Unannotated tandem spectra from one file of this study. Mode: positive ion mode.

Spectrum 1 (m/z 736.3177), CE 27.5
716.053 -- 7588; 550.827 -- 5781; 537.899 -- 5518; 371.117 -- 5449; 133.102 -- 5479; 130.050 -- 5010; 105.070 -- 10000; 104.059 -- 4880

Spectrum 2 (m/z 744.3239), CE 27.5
295.130 -- 9209; 218.817 -- 5449; 150.091 -- 10000; 148.127 -- 5479; 146.061 -- 6299; 125.900 -- 5479

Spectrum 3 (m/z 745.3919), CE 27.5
745.389 -- 10000; 624.553 -- 1040; 257.824 -- 810; 184.073 -- 2310; 124.133 -- 710; 86.097 -- 910; 67.055 -- 820

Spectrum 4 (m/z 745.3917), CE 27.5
745.386 -- 10000; 580.815 -- 1220; 515.133 -- 1410; 219.974 -- 1060; 211.069 -- 1150; 184.074 -- 3401; 82.909 -- 1050; 67.055 -- 1080; 66.086 -- 980

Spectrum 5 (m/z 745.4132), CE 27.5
745.417 -- 10000; 694.648 -- 3730; 571.566 -- 2720; 281.293 -- 2271; 256.156 -- 2620; 206.857 -- 2629; 197.865 -- 2639; 184.073 -- 3459; 117.925 -- 2330; 109.102 -- 2581; 97.101 -- 2271; 93.071 -- 3540; 86.096 -- 2460; 67.055 -- 3279; 53.991 -- 2050

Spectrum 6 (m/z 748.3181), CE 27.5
329.113 -- 7280; 305.904 -- 5151; 285.122 -- 9521; 267.113 -- 10000; 164.071 -- 7202; 146.049 -- 4551; 136.076 -- 7759; 102.056 -- 7749; 84.045 -- 6660; 70.066 -- 4041

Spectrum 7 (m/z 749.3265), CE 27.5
455.735 -- 3391; 455.107 -- 5850; 321.050 -- 10000; 302.055 -- 6812; 239.215 -- 3020; 212.025 -- 5518; 189.008 -- 4241; 184.075 -- 3469; 172.029 -- 5049; 170.996 -- 3479; 158.997 -- 5298; 152.002 -- 4141; 140.002 -- 3479; 116.986 -- 3359; 98.976 -- 8188; 71.889 -- 2681; 56.966 -- 3899; 56.038 -- 2190; 54.915 -- 2220

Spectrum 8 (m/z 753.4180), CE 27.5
753.415 -- 10000; 543.299 -- 1230; 519.409 -- 830; 451.195 -- 1120; 188.976 -- 700; 117.070 -- 800; 105.071 -- 1479; 97.029 -- 1780; 95.086 -- 980; 93.071 -- 1390; 91.055 -- 2549; 91.040 -- 770; 85.029 -- 950; 81.071 -- 1000; 73.029 -- 1210; 70.066 -- 1100; 69.034 -- 1320; 67.055 -- 1570; 61.029 -- 1040

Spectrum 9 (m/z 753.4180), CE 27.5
753.414 -- 10000; 631.314 -- 690; 480.239 -- 860; 459.884 -- 690; 451.193 -- 1160; 446.302 -- 680; 332.310 -- 740; 299.357 -- 650; 133.101 -- 970; 131.086 -- 770; 119.086 -- 770; 105.070 -- 1510; 101.024 -- 690; 97.029 -- 720; 93.071 -- 1010; 91.055 -- 1790; 85.029 -- 800; 81.070 -- 860; 79.055 -- 800; 73.029 -- 720; 67.055 -- 1350; 61.029 -- 710

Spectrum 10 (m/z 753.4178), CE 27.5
753.412 -- 10000; 296.788 -- 1320; 241.779 -- 1310; 240.936 -- 1220; 137.993 -- 1030; 95.086 -- 1899; 93.070 -- 3101; 91.055 -- 2271; 85.029 -- 1379; 81.070 -- 2310; 67.055 -- 2510; 55.055 -- 1060

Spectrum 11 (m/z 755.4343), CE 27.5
755.431 -- 10000; 628.882 -- 1130; 545.305 -- 1190; 451.192 -- 950; 436.330 -- 880; 343.668 -- 890; 304.337 -- 870; 289.817 -- 1000; 184.074 -- 1120; 141.007 -- 870; 133.102 -- 1210; 119.086 -- 1160; 105.070 -- 1370; 97.029 -- 1520; 95.086 -- 1160; 91.055 -- 1880; 85.029 -- 1030; 81.070 -- 1030; 79.055 -- 1270; 73.029 -- 1000; 69.034 -- 1310; 67.055 -- 1930

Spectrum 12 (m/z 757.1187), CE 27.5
749.255 -- 540; 690.398 -- 600; 415.003 -- 10000; 264.988 -- 420; 260.711 -- 420; 252.974 -- 1130; 136.940 -- 730; 94.930 -- 720

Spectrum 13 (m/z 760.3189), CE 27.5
664.884 -- 5342; 593.259 -- 10000; 540.977 -- 4900; 500.811 -- 4890; 490.462 -- 4541; 295.129 -- 8931; 288.323 -- 4570; 239.116 -- 4390; 229.030 -- 5381; 194.773 -- 4089; 166.086 -- 6548; 146.061 -- 5010; 139.002 -- 4180; 68.904 -- 3401

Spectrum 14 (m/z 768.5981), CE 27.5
768.599 -- 3379; 750.585 -- 2639; 732.578 -- 570; 669.501 -- 350; 668.508 -- 2300; 474.380 -- 1650; 461.061 -- 360; 456.370 -- 940; 236.149 -- 10000; 162.114 -- 520; 144.102 -- 2350; 109.102 -- 340; 105.070 -- 420; 95.086 -- 780; 81.071 -- 940; 71.086 -- 420; 67.055 -- 760; 60.082 -- 1660; 59.074 -- 1570; 58.066 -- 5962; 57.071 -- 810; 57.034 -- 620

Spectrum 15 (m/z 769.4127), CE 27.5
769.407 -- 10000; 270.897 -- 1240; 129.070 -- 1160; 121.101 -- 1300; 119.085 -- 1000; 97.029 -- 990; 96.125 -- 970; 95.086 -- 2340; 93.070 -- 1170; 91.055 -- 2430; 81.070 -- 2771; 79.055 -- 1920; 73.955 -- 860; 69.071 -- 1440; 67.055 -- 2959; 57.034 -- 1210; 57.005 -- 960

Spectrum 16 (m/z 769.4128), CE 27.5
769.409 -- 10000; 554.547 -- 3030; 512.353 -- 2360; 380.740 -- 2271; 303.901 -- 2800; 184.074 -- 4609; 179.830 -- 2510; 179.101 -- 2300; 147.073 -- 2100; 107.086 -- 2180; 105.070 -- 3811; 99.081 -- 2390; 95.086 -- 2749; 93.071 -- 1930; 91.055 -- 2000; 83.086 -- 2050; 81.070 -- 5669; 69.071 -- 3149; 67.055 -- 3840

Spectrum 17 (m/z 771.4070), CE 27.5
771.409 -- 10000; 547.874 -- 830; 351.364 -- 860; 348.421 -- 870; 266.005 -- 770; 186.005 -- 690; 184.073 -- 1250; 160.872 -- 720; 129.129 -- 660; 124.135 -- 830

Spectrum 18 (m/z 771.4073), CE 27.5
771.402 -- 10000; 454.001 -- 4141; 259.750 -- 3970; 184.073 -- 6611; 91.055 -- 3340; 86.097 -- 3601; 67.055 -- 3430

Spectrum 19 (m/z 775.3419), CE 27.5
715.333 -- 5000; 555.138 -- 4761; 455.100 -- 5151; 388.270 -- 4131; 349.822 -- 4099; 321.048 -- 10000; 302.230 -- 4709; 293.053 -- 5771; 261.032 -- 4780; 231.995 -- 3589; 212.023 -- 5742; 200.024 -- 3931; 189.009 -- 5161; 181.028 -- 5210; 164.114 -- 3491; 140.002 -- 6172; 98.976 -- 9199; 75.009 -- 3831; 56.966 -- 5840

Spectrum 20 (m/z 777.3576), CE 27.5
717.337 -- 6519; 455.108 -- 5298; 362.076 -- 4199; 360.222 -- 2710; 334.081 -- 2610; 321.049 -- 10000; 316.070 -- 2090; 302.055 -- 2800; 293.054 -- 2629; 261.028 -- 2260; 212.023 -- 5371; 200.023 -- 3911; 189.007 -- 2500; 181.029 -- 2090; 172.028 -- 3530; 170.997 -- 3279; 149.012 -- 2111; 140.002 -- 2991; 131.002 -- 2681; 116.986 -- 3311; 98.976 -- 5571; 56.966 -- 4331

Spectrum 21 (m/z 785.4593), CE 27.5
785.457 -- 10000; 687.813 -- 2120; 625.833 -- 1899; 546.135 -- 2360; 213.197 -- 1570; 195.005 -- 2310; 184.074 -- 4451; 157.895 -- 1660; 155.836 -- 2010; 106.952 -- 1460; 95.086 -- 1360; 86.097 -- 1801; 67.055 -- 1440; 56.921 -- 1281

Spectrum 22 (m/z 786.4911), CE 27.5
263.728 -- 340; 202.076 -- 360; 184.073 -- 10000; 125.000 -- 2070; 92.111 -- 340; 86.097 -- 3721; 71.073 -- 590; 60.081 -- 820

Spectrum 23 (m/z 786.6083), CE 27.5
750.584 -- 360; 668.509 -- 310; 236.149 -- 1500; 184.073 -- 10000; 125.000 -- 2340; 104.107 -- 490; 98.985 -- 370; 86.097 -- 4810; 71.074 -- 520; 60.082 -- 1320; 58.066 -- 880

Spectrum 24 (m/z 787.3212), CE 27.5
772.775 -- 5840; 491.196 -- 10000; 174.870 -- 4641; 112.015 -- 3279; 71.020 -- 3850; 56.966 -- 4431; 55.975 -- 2820

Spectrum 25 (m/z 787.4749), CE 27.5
787.477 -- 10000; 479.155 -- 830; 311.209 -- 740; 221.880 -- 760; 184.074 -- 1940; 97.099 -- 650; 86.097 -- 700

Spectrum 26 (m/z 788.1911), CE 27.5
714.361 -- 620; 506.116 -- 2300; 462.127 -- 10000; 420.117 -- 860; 386.108 -- 900; 363.097 -- 1639; 345.082 -- 910; 344.100 -- 2949; 321.086 -- 2629; 303.077 -- 1530; 291.025 -- 580; 260.044 -- 780; 242.033 -- 530; 237.028 -- 1120; 219.017 -- 720; 98.976 -- 1290

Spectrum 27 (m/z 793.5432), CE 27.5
793.549 -- 10000; 757.591 -- 1940; 743.674 -- 2090; 653.614 -- 1860; 408.431 -- 1870; 369.267 -- 1920; 153.172 -- 1600; 67.055 -- 1810; 61.029 -- 1230; 57.071 -- 1851; 55.912 -- 1360

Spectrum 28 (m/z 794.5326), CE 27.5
794.529 -- 310; 184.073 -- 10000; 125.000 -- 2061; 104.107 -- 330; 86.097 -- 4460; 71.074 -- 430; 60.082 -- 1000

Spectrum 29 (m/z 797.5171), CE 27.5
797.521 -- 10000; 763.081 -- 2629; 256.288 -- 2120; 201.876 -- 2090; 184.074 -- 4070; 139.038 -- 1689; 93.070 -- 1990; 90.982 -- 1510; 89.039 -- 1920; 86.097 -- 3379

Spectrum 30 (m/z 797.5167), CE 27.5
797.517 -- 10000; 554.647 -- 1040; 493.274 -- 1170; 184.074 -- 1190; 149.056 -- 1020; 138.840 -- 870; 95.086 -- 1140; 91.055 -- 1000; 86.097 -- 1990; 85.029 -- 880; 81.071 -- 1250; 69.071 -- 760; 67.055 -- 1930; 61.029 -- 1300

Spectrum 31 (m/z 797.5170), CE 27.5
797.515 -- 10000; 386.907 -- 1899; 235.949 -- 1660; 184.073 -- 2330; 95.086 -- 2000; 91.055 -- 1520; 89.930 -- 1520; 83.061 -- 1830; 81.071 -- 2070; 73.058 -- 1520; 62.910 -- 1360

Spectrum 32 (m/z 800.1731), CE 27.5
783.827 -- 3269; 756.182 -- 10000; 351.916 -- 2620; 185.098 -- 4351; 184.091 -- 3140; 163.038 -- 4150; 127.854 -- 2150; 127.032 -- 7310; 126.025 -- 3130; 95.061 -- 2240; 60.081 -- 4041; 57.022 -- 1801

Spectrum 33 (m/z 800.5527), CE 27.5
673.336 -- 3970; 585.543 -- 3369; 585.451 -- 4690; 516.826 -- 3701; 410.316 -- 3069; 309.240 -- 7510; 227.128 -- 5010; 217.199 -- 3040; 184.073 -- 8301; 169.812 -- 3831; 125.000 -- 3569; 107.086 -- 4370; 97.102 -- 3550; 95.086 -- 4370; 93.070 -- 5181; 86.097 -- 5059; 83.086 -- 5918; 81.070 -- 8320; 79.055 -- 4939; 71.086 -- 3040; 69.034 -- 3081; 67.055 -- 10000

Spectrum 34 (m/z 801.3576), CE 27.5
645.032 -- 6558; 589.533 -- 6279; 468.655 -- 5669; 455.106 -- 10000; 302.054 -- 7349; 212.023 -- 5298; 200.024 -- 4951; 172.028 -- 6128; 167.811 -- 5532; 112.977 -- 4519; 98.010 -- 4919; 56.965 -- 5220

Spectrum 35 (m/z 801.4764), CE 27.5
801.475 -- 10000; 690.257 -- 1830; 493.275 -- 1780; 471.105 -- 1410; 466.245 -- 1390; 344.716 -- 1490; 184.073 -- 1620; 97.029 -- 1310; 95.086 -- 2061; 93.071 -- 1470; 86.097 -- 1689; 85.102 -- 990; 85.029 -- 2340; 81.071 -- 2649; 79.055 -- 1490; 69.071 -- 1100; 67.055 -- 3049; 61.029 -- 1040

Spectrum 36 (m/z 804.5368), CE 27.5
804.529 -- 490; 184.073 -- 10000; 125.000 -- 2350; 104.107 -- 350; 98.985 -- 310; 86.097 -- 4741; 81.070 -- 350; 71.074 -- 410; 60.082 -- 1010

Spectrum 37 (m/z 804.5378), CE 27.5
804.539 -- 630; 184.073 -- 10000; 125.000 -- 2371; 104.107 -- 340; 98.985 -- 400; 86.097 -- 4380; 71.074 -- 610; 60.082 -- 960

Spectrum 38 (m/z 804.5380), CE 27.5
804.538 -- 600; 184.073 -- 10000; 125.000 -- 2419; 104.107 -- 360; 86.097 -- 4761; 71.074 -- 520; 60.082 -- 990

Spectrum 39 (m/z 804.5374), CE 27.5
804.538 -- 670; 184.073 -- 10000; 125.000 -- 1840; 98.985 -- 360; 86.097 -- 4360; 71.074 -- 560; 60.082 -- 940

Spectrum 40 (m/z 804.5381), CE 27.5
804.541 -- 430; 184.073 -- 10000; 125.000 -- 2390; 104.108 -- 400; 98.985 -- 420; 86.097 -- 4661; 71.074 -- 450; 60.082 -- 1180

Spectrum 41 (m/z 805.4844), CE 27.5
805.487 -- 4131; 572.490 -- 800; 487.327 -- 730; 462.416 -- 820; 184.073 -- 10000; 125.000 -- 2310; 90.906 -- 580; 86.097 -- 5190; 62.084 -- 450; 60.928 -- 460; 60.081 -- 980

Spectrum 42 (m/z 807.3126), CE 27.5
426.866 -- 1080; 415.150 -- 2639; 371.155 -- 10000; 329.146 -- 2321; 311.135 -- 930; 281.122 -- 920; 250.128 -- 1470; 198.061 -- 1580; 184.046 -- 2321; 175.044 -- 1100; 165.051 -- 910; 161.030 -- 1210; 157.035 -- 940; 143.019 -- 1350; 142.035 -- 1990; 119.020 -- 840; 81.916 -- 700; 67.055 -- 2330

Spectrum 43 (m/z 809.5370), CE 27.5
809.535 -- 10000; 525.527 -- 1440; 468.799 -- 1200; 184.074 -- 2810; 125.001 -- 1080; 97.029 -- 1350; 95.086 -- 1930; 86.097 -- 2100; 67.055 -- 1400; 57.071 -- 1370

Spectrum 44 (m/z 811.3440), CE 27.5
417.164 -- 2460; 373.170 -- 10000; 372.185 -- 1450; 331.161 -- 2981; 252.146 -- 1210; 229.128 -- 1801; 174.119 -- 900; 155.056 -- 730; 142.034 -- 850; 69.071 -- 970

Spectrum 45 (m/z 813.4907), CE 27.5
813.486 -- 10000; 540.011 -- 2820; 537.348 -- 3081; 523.592 -- 3440; 184.074 -- 2881; 161.099 -- 2510; 86.898 -- 2340; 81.071 -- 2700; 69.086 -- 2061; 67.055 -- 3911

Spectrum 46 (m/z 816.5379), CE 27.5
816.532 -- 430; 184.073 -- 10000; 125.000 -- 2490; 86.097 -- 4819; 71.074 -- 580; 60.082 -- 1030

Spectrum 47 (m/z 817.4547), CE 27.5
817.460 -- 10000; 659.359 -- 1281; 632.410 -- 980; 630.438 -- 950; 309.244 -- 1450; 240.848 -- 980; 239.240 -- 950; 184.073 -- 1510; 109.101 -- 1160; 97.029 -- 1110; 95.086 -- 2050; 91.055 -- 1500; 91.039 -- 1379; 86.097 -- 1620; 85.029 -- 1390; 81.071 -- 1860; 73.029 -- 1060; 71.086 -- 1170; 69.071 -- 930; 69.034 -- 1470; 67.055 -- 2410; 61.029 -- 1479

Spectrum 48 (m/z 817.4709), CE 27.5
817.462 -- 10000; 658.153 -- 3149; 655.103 -- 3040; 608.763 -- 3091; 535.047 -- 2720; 412.094 -- 2839; 201.169 -- 2350; 184.072 -- 3870; 171.217 -- 2480; 101.023 -- 2350; 98.985 -- 1840; 95.086 -- 3049; 91.901 -- 2150; 88.119 -- 1930; 86.097 -- 2900; 85.071 -- 2430; 79.871 -- 2010; 71.086 -- 3081; 67.055 -- 6211; 63.973 -- 2150

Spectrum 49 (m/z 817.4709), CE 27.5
817.462 -- 10000; 658.153 -- 3149; 655.103 -- 3040; 608.763 -- 3091; 535.047 -- 2720; 412.094 -- 2839; 201.169 -- 2350; 184.072 -- 3870; 171.217 -- 2480; 101.023 -- 2350; 98.985 -- 1840; 95.086 -- 3049; 91.901 -- 2150; 88.119 -- 1930; 86.097 -- 2900; 85.071 -- 2430; 79.871 -- 2010; 71.086 -- 3081; 67.055 -- 6211; 63.973 -- 2150

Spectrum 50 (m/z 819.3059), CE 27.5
819.301 -- 7339; 756.405 -- 2610; 686.556 -- 2290; 448.147 -- 10000; 415.055 -- 2030; 402.333 -- 2209; 351.667 -- 2040; 150.111 -- 1780; 126.968 -- 1790; 65.912 -- 1780

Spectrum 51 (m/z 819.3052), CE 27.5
819.310 -- 6440; 685.176 -- 1270; 564.636 -- 1550; 448.147 -- 10000; 414.877 -- 1450; 266.257 -- 940; 186.053 -- 2620; 82.945 -- 950

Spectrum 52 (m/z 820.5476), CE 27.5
820.546 -- 390; 184.073 -- 10000; 125.000 -- 2430; 98.984 -- 330; 86.097 -- 4590; 71.074 -- 580; 60.082 -- 1000

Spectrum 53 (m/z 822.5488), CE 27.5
822.544 -- 390; 184.073 -- 10000; 125.000 -- 2371; 104.107 -- 340; 86.097 -- 4641; 71.074 -- 500; 60.082 -- 1180

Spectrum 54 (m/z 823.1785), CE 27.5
639.377 -- 5151; 464.105 -- 10000; 463.214 -- 5059; 423.091 -- 6582; 422.055 -- 4609; 396.115 -- 7109; 318.085 -- 5840; 258.062 -- 7222; 168.051 -- 6709; 114.996 -- 4341

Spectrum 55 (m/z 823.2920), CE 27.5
431.123 -- 2240; 428.157 -- 1360; 387.132 -- 10000; 386.148 -- 3049; 345.122 -- 4380; 283.061 -- 820; 260.046 -- 780; 242.034 -- 1720; 237.029 -- 1270; 214.039 -- 1429; 200.023 -- 2930; 181.029 -- 1270; 177.008 -- 1340; 173.012 -- 1100; 158.996 -- 1560; 158.012 -- 1250; 154.018 -- 1090; 140.002 -- 3030; 131.002 -- 740; 116.986 -- 2159; 98.976 -- 3030; 85.029 -- 920

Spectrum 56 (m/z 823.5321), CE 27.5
823.533 -- 10000; 563.426 -- 1060; 383.453 -- 1020; 281.097 -- 860; 206.142 -- 900; 139.874 -- 810; 105.071 -- 940; 101.023 -- 800; 101.016 -- 720; 97.029 -- 1560; 95.086 -- 950; 95.006 -- 710; 91.055 -- 990; 89.927 -- 710; 85.029 -- 1360; 81.070 -- 1220; 79.055 -- 1100; 73.029 -- 1450; 69.035 -- 880; 67.055 -- 1860; 61.029 -- 1320

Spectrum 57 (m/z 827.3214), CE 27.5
407.163 -- 3069; 389.150 -- 10000; 388.164 -- 4231; 347.136 -- 6670; 242.958 -- 2729; 203.867 -- 3259

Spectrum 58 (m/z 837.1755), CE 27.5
456.011 -- 1899; 381.085 -- 6421; 380.101 -- 2510; 357.084 -- 3450; 339.075 -- 10000; 300.983 -- 1890; 181.028 -- 1860; 140.002 -- 2671; 98.976 -- 2111; 89.107 -- 1500

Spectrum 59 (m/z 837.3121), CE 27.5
753.727 -- 2400; 732.762 -- 2520; 722.483 -- 2280; 591.668 -- 2820; 514.518 -- 2250; 493.164 -- 2410; 439.119 -- 2300; 323.867 -- 2240; 316.120 -- 2030; 303.078 -- 2371; 268.956 -- 2159; 235.055 -- 2500; 217.046 -- 5562; 151.960 -- 2140; 149.019 -- 8320; 131.008 -- 10000; 115.094 -- 2209

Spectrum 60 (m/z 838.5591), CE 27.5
802.536 -- 500; 184.073 -- 10000; 125.000 -- 1990; 86.097 -- 4180; 71.074 -- 500; 60.082 -- 830

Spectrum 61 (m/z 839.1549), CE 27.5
690.979 -- 3459; 578.008 -- 3230; 552.805 -- 4021; 436.093 -- 5771; 394.081 -- 10000; 353.054 -- 5679; 283.060 -- 2900; 269.031 -- 2871; 242.034 -- 5068; 237.028 -- 3259; 181.029 -- 3669; 180.196 -- 2871; 140.002 -- 7642; 134.996 -- 2920; 116.987 -- 3721; 98.976 -- 5542; 88.924 -- 2080; 79.914 -- 2230

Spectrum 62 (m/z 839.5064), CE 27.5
839.506 -- 10000; 474.953 -- 2120; 426.497 -- 2661; 246.891 -- 1920; 193.146 -- 2010; 152.966 -- 2480

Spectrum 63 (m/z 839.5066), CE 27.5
839.504 -- 10000; 826.727 -- 1390; 348.962 -- 1331; 301.192 -- 1300; 187.901 -- 940; 185.988 -- 960; 108.039 -- 920; 105.925 -- 930; 67.888 -- 940; 58.992 -- 1070

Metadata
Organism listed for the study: Physcomitrium patens
Acquired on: Q Exactive
Project: Reference metabolome of Physcomitrium patens, several tissues, redundant spectra removed
